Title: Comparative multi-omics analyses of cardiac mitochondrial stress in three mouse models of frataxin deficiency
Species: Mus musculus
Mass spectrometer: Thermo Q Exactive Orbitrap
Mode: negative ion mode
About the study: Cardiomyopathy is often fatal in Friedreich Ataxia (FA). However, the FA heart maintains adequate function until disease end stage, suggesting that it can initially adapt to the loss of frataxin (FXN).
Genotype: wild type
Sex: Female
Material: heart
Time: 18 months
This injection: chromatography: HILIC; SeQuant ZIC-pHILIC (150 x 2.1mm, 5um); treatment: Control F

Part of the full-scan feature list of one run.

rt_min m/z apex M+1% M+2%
0.13 89.024 1.7e6 - -
0.35 88.004 1.2e6 - -
0.65 122.025 4.1e5 - -
0.87 122.025 3.8e5 - -
1.28 88.004 1.1e6 - -
1.28 122.025 3.8e5 - -
1.50 112.052 2.5e6 - -
1.50 117.019 1.7e6 - -
1.50 88.004 1.0e6 - -
1.67 114.936 2.7e5 - -
1.86 165.041 3.8e5 - -
1.93 426.967 7.5e5 8 4
1.93 313.078 2.2e5 - -
1.95 265.148 1.5e7 13 4
1.95 397.086 3.5e5 15 -
1.95 541.359 1.6e5 33 -
1.97 483.317 4.0e5 26 -
1.97 350.125 1.6e5 14 -
1.99 333.074 1.8e5 13 -
2.01 239.060 3.9e5 - -
2.01 279.127 1.8e5 18 -
2.03 425.275 3.7e5 22 -
2.05 249.153 1.8e5 14 -
2.07 305.179 5.5e5 17 5
2.07 281.143 1.6e5 - -
2.11 239.129 2.4e5 13 -
2.13 168.989 2.2e6 3 -
2.13 212.979 1.1e6 4 -
2.24 199.170 1.8e6 13 -
2.28 289.184 1.6e5 17 -
2.39 171.139 8.7e5 10 -
2.43 320.042 2.1e5 - -
2.52 157.123 1.4e6 10 -
2.52 144.045 2.3e5 - -
2.60 117.019 1.4e6 - -
2.67 201.113 2.8e5 11 -
2.69 114.936 1.6e5 - -
2.71 143.108 1.0e6 10 -
2.73 187.007 3.0e5 9 -
2.82 153.019 3.8e5 7 -
